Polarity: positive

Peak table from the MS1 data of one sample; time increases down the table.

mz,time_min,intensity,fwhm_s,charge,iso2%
221.094,1.89,3.4e1,4,-,-
247.132,1.90,5.0e1,3,-,-
170.046,1.90,3.5e1,5,-,-
205.036,1.90,2.7e1,5,-,-
104.106,1.91,1.3e1,4,-,-
169.014,1.93,3.8e1,3,-,-
130.972,1.95,1.4e1,9,-,-
121.071,1.95,2.5e1,4,-,-
133.107,1.96,6.4e1,4,-,-
229.161,1.97,5.7e1,7,-,-
219.136,1.98,4.4e1,3,-,-
137.063,1.98,3.6e1,4,-,-
411.017,1.98,2.1e1,3,-,-
158.967,2.00,2.6e1,8,-,-
165.057,2.00,1.7e1,2,-,-
780.310,2.02,6.1e1,4,-,-
116.072,2.02,4.1e1,4,-,-
258.150,2.03,4.4e1,5,-,-
364.070,2.03,1.6e1,3,-,-
348.080,2.05,2.0e1,4,-,-
186.078,2.06,2.0e1,5,-,-
128.955,2.08,1.8e1,6,-,-
209.064,2.08,1.3e1,4,-,-
141.964,2.09,5.3e1,6,-,-
102.095,2.09,1.6e1,5,-,-
171.110,2.10,1.8e1,4,-,-
113.968,2.11,4.1e1,12,-,-
246.152,2.11,3.4e1,3,-,-
241.160,2.12,3.2e1,5,-,-
123.043,2.15,1.4e1,5,-,-
203.145,2.16,3.7e1,3,-,-
378.740,2.16,1.4e1,2,-,-
478.120,2.16,4.7e1,4,-,-
464.087,2.16,2.9e1,5,-,-
574.142,2.17,2.8e1,8,-,-
145.056,2.18,1.3e1,7,-,-
203.086,2.19,4.3e1,3,-,-
481.114,2.19,2.8e1,2,-,-
175.093,2.19,1.4e1,4,-,-
128.957,2.20,2.6e1,7,-,-
132.105,2.21,1.6e1,3,-,-
141.960,2.24,6.4e1,12,-,-
306.173,2.25,1.3e1,4,-,-
296.131,2.26,4.4e1,3,-,-
160.078,2.27,5.0e1,4,-,-
186.963,2.28,1.8e1,5,-,-
102.092,2.28,1.8e1,16,-,-
539.119,2.28,1.6e1,3,-,-
166.089,2.29,3.0e1,11,-,-
140.046,2.29,1.5e1,6,-,-
538.134,2.30,6.4e1,2,-,-
286.149,2.30,4.2e1,6,-,-
141.054,2.30,2.2e1,5,-,-
109.030,2.30,2.2e1,4,-,-
388.227,2.31,3.3e1,4,-,-
440.204,2.31,1.3e1,4,-,-
128.953,2.32,2.5e1,7,-,-
389.223,2.32,1.6e1,5,-,-
206.058,2.32,1.5e1,4,-,-
158.963,2.33,4.7e1,19,-,-
189.130,2.33,4.5e1,4,-,-
283.131,2.33,6.6e1,4,-,-
275.112,2.34,2.4e1,11,-,-
102.094,2.35,1.8e1,8,-,-
342.160,2.35,1.7e1,4,-,-
314.193,2.36,3.2e1,3,-,-
155.004,2.36,2.3e1,8,-,-
342.168,2.36,1.3e1,5,-,-
113.965,2.37,4.8e1,19,-,-
120.084,2.38,1.9e1,4,-,-
459.208,2.40,2.0e1,6,-,-
179.050,2.41,6.3e1,5,-,-
535.126,2.41,3.3e1,3,-,-
111.020,2.41,1.3e1,6,-,-
376.180,2.42,2.9e1,6,-,-
171.030,2.42,1.6e1,3,-,-
375.203,2.43,2.3e1,5,-,-
169.050,2.44,5.7e1,5,-,-
113.968,2.44,4.6e1,7,-,-
130.968,2.44,2.8e1,9,-,-
389.209,2.44,2.2e1,3,-,-
141.962,2.46,6.9e1,32,-,-
155.008,2.46,2.4e1,3,-,-
215.147,2.46,2.3e1,8,-,-
128.955,2.46,2.2e1,5,-,-
443.160,2.47,2.4e1,3,-,-
286.180,2.49,5.0e1,3,-,-
158.966,2.49,3.9e1,8,-,-
452.172,2.49,4.9e1,5,-,-
116.073,2.49,2.3e1,4,-,-
149.063,2.54,6.8e1,3,-,-
534.225,2.54,4.9e1,2,-,-
103.057,2.55,5.1e1,3,-,-
745.375,2.55,4.8e1,8,-,-
389.212,2.55,1.9e1,4,-,-
322.210,2.55,1.5e1,3,-,-
272.165,2.55,1.2e1,3,-,-
186.962,2.55,1.6e1,3,-,-
137.062,2.57,5.9e1,3,-,-
128.956,2.59,3.2e1,8,-,-
111.019,2.59,1.3e1,5,-,-
113.965,2.60,5.1e1,9,-,-
206.046,2.61,2.4e1,4,-,-
130.970,2.61,2.2e1,12,-,-
398.159,2.61,1.2e1,3,-,-
317.190,2.62,5.1e1,3,-,-
295.133,2.62,3.7e1,4,-,-
228.141,2.62,2.5e1,3,-,-
504.239,2.62,2.1e1,3,-,-
158.003,2.62,1.8e1,4,-,-
405.165,2.63,2.9e1,3,-,-
155.035,2.64,4.7e1,5,-,-
318.200,2.65,4.6e1,3,-,-
137.027,2.65,1.9e1,3,-,-
132.103,2.65,1.6e1,4,-,-
382.175,2.66,4.2e1,2,-,-
102.093,2.66,1.8e1,22,-,-
165.058,2.66,4.3e1,4,-,-
139.040,2.66,1.3e1,3,-,-
406.139,2.71,1.4e1,4,-,-
173.131,2.72,4.8e1,4,-,-
201.129,2.73,3.4e1,3,-,-
158.965,2.74,5.4e1,20,-,-
319.145,2.74,1.8e1,4,-,-
111.021,2.75,1.8e1,9,-,-
158.083,2.76,3.4e1,5,-,-
128.953,2.77,2.4e1,7,-,-
159.033,2.77,4.9e1,5,-,-
516.241,2.77,3.3e1,5,-,-
254.091,2.83,3.1e1,4,-,-
132.102,2.85,3.4e1,3,-,-
143.122,2.85,1.8e1,3,-,-
189.126,2.86,6.3e1,2,-,-
185.986,2.86,1.2e1,3,-,-
377.147,2.87,1.4e1,3,-,-
235.150,2.89,6.6e1,3,-,-
360.217,2.90,4.3e1,4,-,-
344.191,2.90,2.4e1,4,-,-
155.008,2.90,1.6e1,3,-,-
141.962,2.91,6.2e1,39,-,-
247.133,2.92,5.0e1,4,-,-
319.143,2.93,5.4e1,4,-,-
135.105,2.93,4.2e1,3,-,-
168.068,2.93,3.6e1,2,-,-
388.227,2.94,1.7e1,4,-,-
332.226,2.95,4.3e1,3,1,-
229.158,2.96,3.9e1,6,-,-
158.002,2.98,1.5e1,8,-,-
102.091,3.00,1.6e1,5,-,-
146.064,3.01,3.2e1,3,-,-
757.189,3.02,2.9e1,8,-,-
158.963,3.03,5.1e1,11,-,-
102.094,3.03,1.9e1,8,-,-
468.165,3.03,1.2e1,4,-,-
130.970,3.04,2.9e1,22,-,-
206.050,3.05,4.7e1,3,-,-
434.171,3.09,2.5e1,3,-,-
186.965,3.10,1.7e1,4,-,-
230.159,3.10,1.4e1,4,-,-
128.957,3.11,2.8e1,6,-,-
116.072,3.13,1.6e1,5,-,-
130.970,3.15,2.9e1,13,-,-
701.169,3.15,2.1e1,5,-,-
102.095,3.17,1.7e1,5,-,-
223.114,3.18,3.9e1,3,-,-
130.069,3.18,1.6e1,3,-,-
146.065,3.19,6.9e1,3,-,-
261.152,3.19,2.6e1,4,-,-
154.997,3.19,2.0e1,4,-,-
159.091,3.20,2.2e1,5,-,-
321.158,3.20,2.2e1,3,-,-
420.147,3.21,4.7e1,3,-,-
267.139,3.22,6.4e1,3,-,-
127.042,3.22,1.6e1,4,-,-
177.061,3.23,1.4e1,3,-,-
166.085,3.24,1.9e1,5,-,-
158.966,3.26,4.7e1,5,-,-
265.148,3.26,3.8e1,4,-,-
743.211,3.27,1.8e1,3,-,-
102.093,3.28,2.2e1,19,-,-
190.089,3.28,1.7e1,5,-,-
170.059,3.32,2.1e1,3,-,-
158.001,3.32,1.5e1,6,-,-
171.067,3.32,3.4e1,4,-,-
186.959,3.32,1.5e1,4,-,-
130.972,3.33,2.8e1,2,-,-
222.120,3.34,2.6e1,4,-,-
727.213,3.34,2.2e1,3,-,-
205.098,3.34,1.6e1,5,-,-
558.311,3.35,2.1e1,3,-,-
158.965,3.37,6.4e1,18,-,-
155.005,3.37,2.7e1,4,-,-
581.156,3.37,2.4e1,5,-,-
743.217,3.37,2.2e1,6,-,-
599.167,3.38,5.4e1,5,-,-
389.244,3.38,3.5e1,3,-,-
551.931,3.40,5.6e1,3,-,-
341.148,3.40,2.6e1,5,-,-
147.048,3.42,4.3e1,5,-,-
186.964,3.42,1.7e1,2,-,-
307.088,3.42,1.2e1,5,-,-
259.115,3.43,4.2e1,5,-,-
128.952,3.43,2.5e1,6,-,-
147.045,3.44,4.4e1,6,-,-
382.180,3.44,1.8e1,5,-,-
130.971,3.45,3.2e1,12,-,-
102.091,3.45,2.0e1,10,-,-
130.967,3.46,3.2e1,7,-,-
155.002,3.48,2.1e1,3,-,-
583.176,3.48,5.1e1,3,1,-
473.274,3.48,1.9e1,3,-,-
111.021,3.50,2.7e1,25,-,-
128.955,3.51,3.7e1,42,-,-
259.112,3.53,3.9e1,5,-,-
530.265,3.53,1.8e1,5,-,-
118.090,3.54,1.2e1,4,-,-
743.202,3.55,5.6e1,2,-,-
457.111,3.55,5.3e1,5,1,-
335.052,3.55,1.5e1,3,-,-
155.002,3.56,1.8e1,5,-,-
147.045,3.57,2.6e1,2,-,-
293.122,3.58,6.6e1,3,-,-
377.184,3.59,1.9e1,5,-,-
597.147,3.59,4.7e1,4,-,-
634.068,3.59,4.3e1,3,-,-
338.553,3.61,1.8e1,3,-,-
934.390,3.61,1.3e1,5,-,-
693.086,3.62,5.6e1,3,-,-
368.123,3.64,1.6e1,5,-,-
212.166,3.66,4.1e1,3,-,-
186.959,3.66,1.8e1,4,-,-
262.117,3.66,1.6e1,3,-,-
611.157,3.68,1.5e1,5,-,-
263.148,3.69,4.7e1,4,-,-
147.046,3.69,4.5e1,4,-,-
280.089,3.69,3.8e1,4,-,-
102.094,3.70,1.8e1,3,-,-
743.201,3.72,5.6e1,7,-,-
727.221,3.74,5.7e1,4,-,-
186.960,3.74,1.7e1,4,-,-
407.172,3.76,4.1e1,9,-,-
128.959,3.76,1.8e1,6,-,-
410.193,3.77,2.5e1,4,-,-
603.131,3.80,4.9e1,7,-,-
564.150,3.80,4.4e1,3,-,-
582.364,3.80,4.1e1,7,-,-
1216.219,3.80,3.9e1,6,1,-
318.205,3.80,2.7e1,4,-,-
615.154,3.80,2.1e1,2,-,-
1184.288,3.80,2.0e1,4,-,-
607.609,3.81,5.4e1,5,-,-
1795.340,3.81,2.4e1,3,-,-
651.106,3.81,1.3e1,6,-,-
680.068,3.81,4.4e1,6,-,-
128.952,3.81,2.1e1,4,-,-
676.096,3.81,1.8e1,2,-,-
933.260,3.83,2.0e1,3,-,-
608.615,3.84,4.3e1,6,-,-
988.329,3.84,4.1e1,3,-,-
186.960,3.84,1.5e1,3,-,-
583.835,3.85,6.1e1,6,-,-
318.041,3.85,3.0e1,4,-,-
564.157,3.86,6.4e1,2,-,-
986.313,3.86,2.3e1,3,-,-
636.088,3.86,2.0e1,6,-,-
207.142,3.86,6.4e1,3,-,-
600.118,3.86,5.3e1,4,-,-
189.131,3.86,3.4e1,3,-,-
599.616,3.86,2.3e1,4,-,-
1199.214,3.87,4.7e1,3,-,-
1200.232,3.87,2.5e1,3,-,-
1182.238,3.88,3.4e1,3,-,-
566.672,3.89,4.8e1,4,-,-
850.149,3.89,2.1e1,3,-,-
458.230,3.90,6.8e1,3,-,-
1175.347,3.91,2.6e1,5,-,-
403.149,3.91,1.3e1,2,-,-
442.127,3.92,2.8e1,2,-,-
434.265,3.92,1.9e1,3,-,-
627.159,3.92,5.3e1,3,-,-
633.152,3.92,4.5e1,4,-,-
450.110,3.93,5.6e1,3,-,-
649.130,3.93,2.4e1,3,-,-
349.161,3.93,2.4e1,4,-,-
787.213,3.95,6.0e1,2,-,-
102.014,3.95,1.3e1,4,-,-
147.048,3.96,1.9e1,4,-,-
128.956,3.97,2.9e1,10,-,-
141.961,3.97,6.1e1,8,-,-
728.228,3.97,3.5e1,3,-,-
130.970,3.97,2.6e1,4,-,-
111.021,3.97,2.2e1,2,-,-
339.116,3.97,1.5e1,5,-,-
583.165,4.00,2.7e1,3,-,-
158.007,4.00,1.7e1,8,-,-
207.140,4.01,4.7e1,3,-,-
141.964,4.03,6.0e1,4,-,-
660.812,4.03,5.0e1,2,-,-
127.079,4.03,4.9e1,3,-,-
130.967,4.03,2.7e1,3,-,-
432.269,4.03,2.2e1,5,-,-
155.006,4.03,2.4e1,9,-,-
186.959,4.04,2.3e1,5,-,-
111.019,4.04,1.9e1,4,-,-
1151.287,4.05,1.8e1,3,-,-
588.127,4.05,1.2e1,3,-,-
957.142,4.06,6.4e1,3,-,-
587.132,4.06,3.9e1,5,-,-
143.111,4.06,1.2e1,4,-,-
1294.207,4.07,6.2e1,2,-,-
439.005,4.08,2.3e1,2,-,-
481.984,4.09,3.5e1,3,-,-
937.285,4.09,1.2e1,2,-,-
322.178,4.11,5.1e1,4,-,-
130.970,4.11,2.2e1,4,-,-
141.962,4.12,5.1e1,4,-,-
169.052,4.12,3.8e1,3,-,-
197.119,4.13,2.1e1,3,-,-
589.621,4.13,1.9e1,3,-,-
957.158,4.14,2.3e1,5,-,-
587.138,4.15,5.6e1,4,-,-
659.107,4.15,1.9e1,5,-,-
593.632,4.15,1.8e1,2,-,-
621.109,4.15,1.4e1,4,-,-
1695.468,4.16,5.3e1,3,-,-
619.075,4.16,5.0e1,4,-,-
603.110,4.16,4.2e1,2,-,-
1151.296,4.16,2.7e1,3,-,-
1749.393,4.16,2.6e1,3,-,-
664.077,4.17,5.1e1,5,-,-
159.103,4.19,5.7e1,3,-,-
612.175,4.19,2.5e1,6,-,-
186.959,4.19,2.2e1,5,-,-
111.018,4.19,1.7e1,2,-,-
155.072,4.19,1.2e1,4,-,-
177.058,4.21,4.7e1,4,-,-
581.149,4.21,2.6e1,4,-,-
634.236,4.22,6.3e1,3,-,-
155.002,4.23,1.9e1,4,-,-
158.010,4.23,1.7e1,6,-,-
128.952,4.25,2.8e1,8,-,-
481.141,4.25,2.1e1,4,-,-
473.297,4.25,1.2e1,3,-,-
435.129,4.27,2.6e1,3,-,-
647.125,4.27,1.5e1,4,-,-
595.744,4.28,5.9e1,3,-,-
651.096,4.28,4.8e1,3,-,-
1784.507,4.28,4.6e1,3,-,-
1245.254,4.28,4.3e1,2,-,-
1191.348,4.28,2.0e1,2,-,-
450.114,4.28,1.6e1,3,-,-
1060.509,4.29,5.3e1,2,-,-
633.128,4.29,3.8e1,3,-,-
325.051,4.29,2.0e1,4,-,-
374.231,4.29,1.9e1,4,-,-
622.113,4.29,1.6e1,4,-,-
636.236,4.30,6.3e1,2,-,-
151.041,4.30,2.2e1,7,-,-
694.090,4.30,2.0e1,3,-,-
593.147,4.32,4.0e1,5,-,-
787.229,4.32,2.9e1,3,-,-
102.093,4.32,2.0e1,33,-,-
627.159,4.32,1.3e1,3,-,-
817.225,4.33,3.1e1,3,-,-
579.183,4.35,3.8e1,4,-,-
111.021,4.36,2.5e1,11,-,-
105.036,4.37,5.2e1,3,-,-
518.228,4.37,5.0e1,5,-,-
202.094,4.37,3.2e1,4,-,-
158.004,4.37,1.8e1,7,-,-
577.156,4.38,3.0e1,3,-,-
147.045,4.38,2.6e1,2,-,-
771.215,4.40,6.3e1,4,-,-
801.185,4.41,5.1e1,4,-,-
1545.408,4.41,2.6e1,3,-,-
373.253,4.41,4.5e1,3,-,-
785.187,4.41,3.8e1,5,-,-
786.196,4.41,3.7e1,4,-,-
464.132,4.42,5.0e1,3,-,-
840.136,4.42,3.1e1,3,-,-
841.143,4.42,3.1e1,5,-,-
648.160,4.42,2.3e1,3,-,-
724.109,4.42,1.4e1,3,-,-
158.010,4.45,1.9e1,2,-,-
518.220,4.46,2.8e1,3,-,-
918.390,4.46,1.5e1,7,-,-
738.105,4.47,1.7e1,4,-,-
496.232,4.48,5.7e1,3,-,-
339.084,4.48,2.1e1,6,-,-
115.964,4.48,1.4e1,5,-,-
736.753,4.50,5.8e1,5,3,-
593.148,4.50,3.9e1,4,-,-
128.954,4.50,3.2e1,5,-,-
359.236,4.50,3.0e1,3,-,-
537.246,4.50,2.8e1,6,-,-
803.233,4.50,1.8e1,5,-,-
515.576,4.50,1.7e1,3,-,-
127.041,4.51,1.5e1,5,-,-
186.961,4.52,2.8e1,10,-,-
102.093,4.52,2.3e1,20,-,-
